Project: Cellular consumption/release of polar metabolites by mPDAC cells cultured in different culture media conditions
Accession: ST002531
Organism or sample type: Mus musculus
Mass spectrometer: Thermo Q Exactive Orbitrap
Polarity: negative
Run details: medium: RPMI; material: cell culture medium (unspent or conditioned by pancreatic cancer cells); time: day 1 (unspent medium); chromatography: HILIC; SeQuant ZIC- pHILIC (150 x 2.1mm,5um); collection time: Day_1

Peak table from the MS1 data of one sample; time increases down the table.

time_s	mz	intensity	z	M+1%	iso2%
606	163.036	4.5e4	-	-	-
606	177.071	4.0e4	-	-	-
606	341.032	3.0e4	-	-	-
606	404.953	2.9e4	-	-	-
606	199.956	2.4e4	-	-	-
607	260.982	7.9e4	-	-	-
607	341.111	5.8e4	-	-	-
607	188.058	5.4e4	-	-	-
607	382.992	4.7e4	-	-	-
607	236.955	3.8e4	-	-	-
607	369.048	3.6e4	-	-	-
607	196.078	3.1e4	-	-	-
607	207.038	3.0e4	-	-	-
607	143.109	2.3e4	-	-	-
607	293.012	1.8e4	-	-	-
609	378.957	1.6e5	1	17	18
609	302.975	1.4e5	-	-	-
609	124.041	5.8e4	-	-	-
609	306.013	4.7e4	-	-	-
610	286.914	1.2e5	-	-	-
610	270.105	1.2e5	-	-	-
610	209.936	8.6e4	-	-	-
610	258.984	8.2e4	-	-	-
610	132.924	7.1e4	-	-	-
610	115.004	5.1e4	-	-	-
610	135.031	3.4e4	-	-	-
610	299.975	2.8e4	-	-	-
610	265.085	2.4e4	-	-	-
610	311.904	2.2e4	-	-	-
611	116.929	1.2e5	-	-	-
611	310.904	1.1e5	-	-	-
611	288.911	6.4e4	-	-	-
611	136.044	6.3e4	-	-	-
611	138.060	4.6e4	-	-	-
611	144.031	3.8e4	-	-	-
611	211.933	3.3e4	-	-	-
611	188.941	3.2e4	-	-	-
611	237.952	3.1e4	-	-	-
611	140.920	3.0e4	-	-	-
611	155.948	2.9e4	-	-	-
611	156.945	2.9e4	-	-	-
611	277.966	2.9e4	-	-	-
611	317.003	2.7e4	-	-	-
611	184.969	2.5e4	-	-	-
611	159.067	2.3e4	-	-	-
611	81.046	1.8e4	-	-	-
612	313.933	7.9e4	-	-	-
612	233.926	6.4e4	-	-	-
612	234.923	4.9e4	-	-	-
612	324.046	4.1e4	-	-	-
612	397.007	3.8e4	-	-	-
612	106.041	3.6e4	-	-	-
612	292.893	2.8e4	-	-	-
612	553.864	2.5e4	-	-	-
612	298.916	2.2e4	-	-	-
612	283.108	2.2e4	-	-	-
613	154.949	2.2e5	-	-	-
613	290.121	4.2e4	-	-	-
615	225.111	4.8e4	-	-	-
615	293.131	4.5e4	-	-	-
615	185.024	4.2e4	-	-	-
615	201.101	3.4e4	-	-	-
615	337.970	3.0e4	-	-	-
615	275.098	2.8e4	-	-	-
615	165.060	2.2e4	-	-	-
615	164.037	2.1e4	-	-	-
615	97.030	2.0e4	-	-	-
616	282.012	1.7e5	1	16	-
616	355.980	1.6e5	-	-	-
616	358.990	1.4e5	1	14	-
616	283.009	1.1e5	-	-	-
616	182.014	4.4e4	-	-	-
616	411.092	3.1e4	-	-	-
616	272.088	3.1e4	-	-	-
616	231.061	3.0e4	-	-	-
617	279.002	1.4e5	1	32	-
617	279.999	1.0e5	-	-	-
617	234.071	6.5e4	-	-	-
617	203.035	5.7e4	-	-	-
617	200.025	4.2e4	-	-	-
617	122.968	3.8e4	-	-	-
617	166.959	3.8e4	-	-	-
617	237.082	3.7e4	-	-	-
617	147.039	3.6e4	-	-	-
617	123.057	3.3e4	-	-	-
617	143.072	2.4e4	-	-	-
617	169.021	2.4e4	-	-	-
618	150.024	2.1e5	-	-	-
618	316.112	1.7e5	-	-	-
618	219.067	1.6e5	-	-	-
618	249.998	1.0e5	-	-	-
618	237.007	6.3e4	-	-	-
618	334.101	6.2e4	-	-	-
618	354.083	5.3e4	-	-	-
618	256.097	5.1e4	-	-	-
618	288.998	3.6e4	-	-	-
618	285.988	2.4e4	-	-	-
618	105.033	1.8e4	-	-	-
619	106.070	1.1e5	-	-	-
619	239.142	9.1e4	-	-	-
619	290.139	7.2e4	-	-	-
619	94.973	6.0e4	-	-	-
619	188.094	5.8e4	-	-	-
619	238.129	5.0e4	-	-	-
619	78.036	3.8e4	-	-	-
619	141.020	3.5e4	-	-	-
619	104.026	2.7e4	-	-	-
620	151.080	1.8e5	-	-	-
620	94.978	1.5e5	-	-	-
620	146.040	1.3e5	-	-	-
620	188.964	8.9e4	-	-	-
620	266.942	7.8e4	-	-	-
620	208.085	7.5e4	-	-	-
620	151.050	6.6e4	-	-	-
620	94.972	6.0e4	-	-	-
620	278.089	4.6e4	-	-	-
620	146.030	4.6e4	-	-	-
620	250.078	4.4e4	-	-	-
620	137.987	4.4e4	-	-	-
620	172.021	3.8e4	-	-	-
620	86.025	3.6e4	-	-	-
620	500.058	2.9e4	-	-	-
620	301.056	2.9e4	-	-	-
620	281.099	2.8e4	-	-	-
620	311.171	2.7e4	-	-	-
620	77.029	2.1e4	-	-	-
620	85.180	1.9e4	-	-	-
622	317.098	1.9e5	-	-	-
622	327.027	1.2e5	-	-	-
622	470.177	8.8e4	-	-	-
622	226.095	7.8e4	-	-	-
622	151.088	7.2e4	-	-	-
622	324.027	6.9e4	-	-	-
622	152.068	6.2e4	-	-	-
622	381.102	5.4e4	-	-	-
622	160.063	4.9e4	-	-	-
622	115.004	4.7e4	-	-	-
622	301.065	4.6e4	-	-	-
622	291.051	4.0e4	-	-	-
622	340.999	3.8e4	-	-	-
622	188.483	3.5e4	-	-	-
622	423.932	2.7e4	-	-	-
622	104.413	2.7e4	-	-	-
622	108.137	2.6e4	-	-	-
622	116.960	2.4e4	-	-	-
622	98.818	2.4e4	-	-	-
622	237.872	2.3e4	-	-	-
623	403.008	2.2e5	1	17	12
623	326.030	1.9e5	1	20	-
623	397.991	7.2e4	-	-	-
623	638.214	6.8e4	-	-	-
623	78.960	6.4e4	-	-	-
623	865.161	4.6e4	-	-	-
623	335.078	4.2e4	-	-	-
623	137.992	4.0e4	-	-	-
623	159.561	3.4e4	-	-	-
623	264.921	3.4e4	-	-	-
623	144.137	3.4e4	-	-	-
623	340.818	3.3e4	-	-	-
623	138.039	3.3e4	-	-	-
623	586.757	3.3e4	-	-	-
623	94.773	3.2e4	-	-	-
623	158.588	3.2e4	-	-	-
623	206.240	3.0e4	-	-	-
623	85.186	2.8e4	-	-	-
623	166.995	2.8e4	-	-	-
623	115.603	2.8e4	-	-	-
623	81.197	2.7e4	-	-	-
623	119.313	2.7e4	-	-	-
623	227.130	2.6e4	-	-	-
623	176.458	2.6e4	-	-	-
623	85.206	2.6e4	-	-	-
623	152.924	2.5e4	-	-	-
623	166.975	2.4e4	-	-	-
623	191.058	2.4e4	-	-	-
623	197.527	2.4e4	-	-	-
623	384.997	2.2e4	-	-	-
623	113.226	2.0e4	-	-	-
623	193.543	2.0e4	-	-	-
623	74.221	2.0e4	-	-	-
624	152.061	1.9e5	-	-	-
624	298.118	1.7e5	-	-	-
624	263.057	1.2e5	-	-	-
624	326.112	1.1e5	-	-	-
624	424.080	6.4e4	-	-	-
624	499.169	6.4e4	-	-	-
624	553.899	5.2e4	-	-	-
624	662.403	5.0e4	-	-	-
624	184.063	4.5e4	-	-	-
624	159.612	4.1e4	-	-	-
624	189.078	4.1e4	-	-	-
624	523.382	3.8e4	-	-	-
624	504.182	3.7e4	-	-	-
624	364.064	3.7e4	-	-	-
624	157.124	3.4e4	-	-	-
624	116.036	3.2e4	-	-	-
624	360.117	3.2e4	-	-	-
624	294.403	3.1e4	-	-	-
624	187.063	3.0e4	-	-	-
624	86.409	2.9e4	-	-	-
